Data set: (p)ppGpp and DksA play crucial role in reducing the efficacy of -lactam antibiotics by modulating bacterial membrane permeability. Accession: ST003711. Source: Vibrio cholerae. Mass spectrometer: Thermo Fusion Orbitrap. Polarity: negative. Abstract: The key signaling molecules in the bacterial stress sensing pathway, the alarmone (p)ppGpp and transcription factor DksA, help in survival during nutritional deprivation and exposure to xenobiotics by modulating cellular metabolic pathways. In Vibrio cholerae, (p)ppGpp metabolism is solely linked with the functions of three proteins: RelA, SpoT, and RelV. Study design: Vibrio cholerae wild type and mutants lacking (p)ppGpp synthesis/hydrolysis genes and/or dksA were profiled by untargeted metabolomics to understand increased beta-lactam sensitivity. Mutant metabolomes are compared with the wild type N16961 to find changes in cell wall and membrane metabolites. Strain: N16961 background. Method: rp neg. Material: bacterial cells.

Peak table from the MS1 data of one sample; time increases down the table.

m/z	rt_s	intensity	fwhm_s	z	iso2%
305.861	3	3.0e4	6	-	-
408.823	3	2.7e4	17	-	-
105.936	3	2.7e4	8	-	-
205.923	3	2.6e4	10	-	-
304.909	5	1.6e4	18	-	-
235.909	5	1.3e4	31	-	-
488.808	8	5.4e3	12	-	-
530.792	8	4.4e3	14	-	-
409.823	8	4.3e3	11	-	-
540.821	10	1.4e4	18	-	-
195.968	10	6.8e3	25	-	-
168.949	10	5.5e3	19	-	-
407.826	10	4.9e3	19	-	-
115.015	10	4.1e3	25	-	-
141.056	10	3.3e3	16	-	-
410.865	12	3.9e3	9	-	-
384.862	14	6.3e3	18	-	-
207.976	14	5.5e3	25	-	-
608.809	14	4.6e3	19	-	-
271.924	14	3.2e3	14	-	-
303.896	16	6.9e3	27	-	-
620.765	16	5.6e3	14	-	-
292.896	16	4.4e3	16	-	-
73.029	16	3.0e3	19	-	-
264.882	16	2.7e3	12	-	-
405.864	17	4.2e3	16	-	-
465.824	17	2.6e3	14	-	-
595.664	19	5.4e3	19	-	-
90.933	19	5.1e3	21	-	-
542.822	19	3.4e3	12	-	-
308.858	19	3.1e3	12	-	-
412.852	19	3.0e3	18	-	-
169.087	19	2.5e3	12	-	-
117.928	21	3.1e4	7	-	-
91.014	21	1.3e4	16	-	-
182.900	21	8.3e3	18	-	-
159.947	21	5.0e3	21	-	-
392.834	21	4.4e3	16	-	-
130.992	21	3.3e3	23	-	-
476.829	21	3.3e3	14	-	-
172.958	21	3.3e3	9	-	-
199.890	21	2.8e3	9	-	-
232.764	23	6.5e3	11	-	-
117.936	23	3.4e3	12	-	-
162.933	23	3.4e3	12	-	-
140.035	23	2.7e3	23	-	-
102.933	24	1.2e4	21	-	-
90.995	24	9.2e3	14	-	-
161.885	24	8.2e3	18	-	-
234.762	24	6.2e3	9	-	-
150.934	24	6.1e3	28	-	-
196.944	24	4.7e3	14	-	-
324.882	24	4.6e3	12	-	-
523.774	24	3.8e3	14	-	-
257.955	24	3.2e3	7	-	-
377.006	24	2.9e3	19	-	-
199.098	24	2.7e3	9	-	-
228.960	26	2.0e4	28	-	-
416.847	26	1.1e4	16	-	-
216.880	26	8.3e3	11	-	-
179.981	26	7.0e3	19	-	-
101.941	26	5.8e3	14	-	-
328.831	26	5.4e3	18	-	-
340.860	26	5.1e3	18	-	-
138.890	26	4.8e3	11	-	-
295.905	26	4.8e3	7	-	-
149.937	26	4.1e3	14	-	-
194.989	26	3.6e3	27	-	-
263.956	26	3.4e3	21	-	-
154.924	26	3.1e3	11	-	-
260.916	28	2.7e4	23	-	-
245.895	28	2.6e4	12	-	-
226.909	28	2.5e4	18	-	-
309.856	28	2.2e4	11	-	-
209.919	28	2.2e4	23	-	-
348.859	28	2.0e4	16	-	-
228.905	28	1.3e4	16	-	-
353.896	28	1.0e4	12	-	-
375.878	28	8.9e3	16	-	-
197.808	28	8.5e3	9	-	-
307.891	28	8.5e3	16	-	-
311.852	28	8.3e3	14	-	-
377.844	28	7.7e3	14	-	-
256.893	28	6.5e3	14	-	-
257.857	28	6.3e3	11	-	-
325.901	28	5.9e3	7	-	-
304.869	28	5.3e3	12	-	-
274.859	28	4.8e3	12	-	-
289.890	28	4.3e3	11	-	-
453.821	28	4.0e3	14	-	-
301.918	28	3.8e3	14	-	-
366.870	28	3.1e3	12	-	-
101.024	30	3.5e4	14	-	-
233.931	30	3.3e4	16	-	-
252.916	30	3.2e4	14	-	-
114.934	30	2.9e4	12	-	-
229.874	30	2.9e4	11	-	-
257.914	30	2.7e4	11	-	-
219.845	30	2.7e4	11	-	-
265.851	30	2.6e4	9	-	-
275.880	30	2.3e4	11	-	-
255.822	30	1.8e4	7	-	-
163.941	30	1.7e4	11	-	-
205.936	30	1.6e4	12	-	-
257.819	30	1.4e4	7	-	-
224.921	30	1.4e4	12	-	-
221.947	30	1.4e4	14	-	-
335.891	30	1.2e4	12	-	-
261.851	30	1.2e4	11	-	-
231.871	30	1.1e4	11	-	-
236.927	30	1.0e4	14	-	-
210.950	30	1.0e4	16	-	-
143.935	30	9.6e3	12	-	-
91.235	30	7.0e3	14	-	-
213.883	30	6.2e3	23	-	-
152.925	30	5.7e3	18	-	-
356.831	30	5.6e3	9	-	-
160.893	30	3.5e3	12	-	-
217.866	31	3.4e4	7	-	-
306.939	31	3.0e4	5	-	-
197.902	31	2.7e4	9	-	-
365.883	31	2.3e4	9	-	-
227.894	31	2.0e4	11	-	-
135.902	31	2.0e4	11	-	-
125.873	31	1.6e4	9	-	-
118.927	31	1.5e4	14	-	-
322.887	31	1.2e4	5	-	-
187.874	31	1.2e4	7	-	-
323.900	31	1.1e4	14	-	-
199.899	31	1.1e4	11	-	-
127.870	31	8.8e3	11	-	-
291.884	31	6.7e3	7	-	-
219.863	31	6.4e3	7	-	-
208.932	31	5.6e3	18	-	-
162.893	31	4.7e3	27	-	-
193.035	31	3.8e3	25	-	-
119.947	33	1.9e4	32	-	-
90.993	33	1.3e4	7	-	-
164.947	33	8.2e3	19	-	-
304.999	42	3.3e4	5	-	-
167.837	42	2.3e4	18	-	-
252.905	42	1.1e4	12	-	-
126.905	44	2.1e4	7	-	-
98.974	44	2.0e4	9	-	-
166.835	44	9.2e3	9	-	-
162.842	46	2.7e4	12	-	-
225.062	46	2.1e4	5	-	-
196.895	46	1.9e4	11	-	-
138.980	46	1.5e4	7	-	-
291.037	47	2.8e4	7	-	-
187.019	47	2.8e4	7	-	-
195.051	47	2.5e4	9	-	-
497.045	47	1.7e4	9	-	-
343.995	47	1.4e4	7	-	-
179.842	47	1.4e4	14	-	-
207.051	47	1.1e4	9	-	-
154.898	47	1.1e4	11	-	-
186.866	47	7.0e3	12	-	-
188.866	47	5.6e3	12	-	-
125.873	49	3.6e4	12	-	-
445.073	49	3.3e4	7	-	-
274.105	49	3.2e4	7	-	-
149.045	49	3.1e4	7	-	-
665.215	49	2.8e4	5	-	-
199.001	49	2.6e4	9	-	-
342.060	49	2.5e4	7	-	-
587.091	49	1.9e4	5	-	-
465.973	49	1.5e4	7	-	-
231.863	49	1.3e4	7	-	-
272.000	49	1.0e4	7	-	-
166.975	49	9.9e3	7	-	-
317.110	49	9.8e3	7	-	-
209.067	49	8.1e3	32	-	-
122.025	51	3.4e4	14	-	-
197.902	51	3.4e4	104	-	-
222.830	51	3.3e4	18	-	-
227.894	51	3.2e4	67	-	-
135.902	51	3.1e4	46	-	-
426.022	51	2.7e4	19	-	-
127.870	51	2.2e4	14	-	-
114.934	51	2.2e4	177	-	-
203.844	51	1.9e4	14	-	-
170.871	51	1.6e4	12	-	-
136.910	51	1.5e4	34	-	-
165.844	51	1.4e4	11	-	-
658.986	51	1.4e4	7	-	-
103.004	51	1.4e4	7	-	-
130.944	51	1.4e4	32	-	-
588.075	51	1.3e4	9	-	-
124.894	51	1.2e4	12	-	-
136.894	51	1.2e4	28	-	-
226.824	51	1.1e4	14	-	-
172.868	51	1.1e4	12	-	-
380.015	51	1.1e4	23	-	-
211.831	51	1.1e4	16	-	-
337.056	51	1.0e4	7	-	-
182.900	51	9.9e3	28	-	-
196.944	51	9.0e3	27	-	-
126.881	51	7.5e3	62	-	-
237.898	51	7.2e3	19	-	-
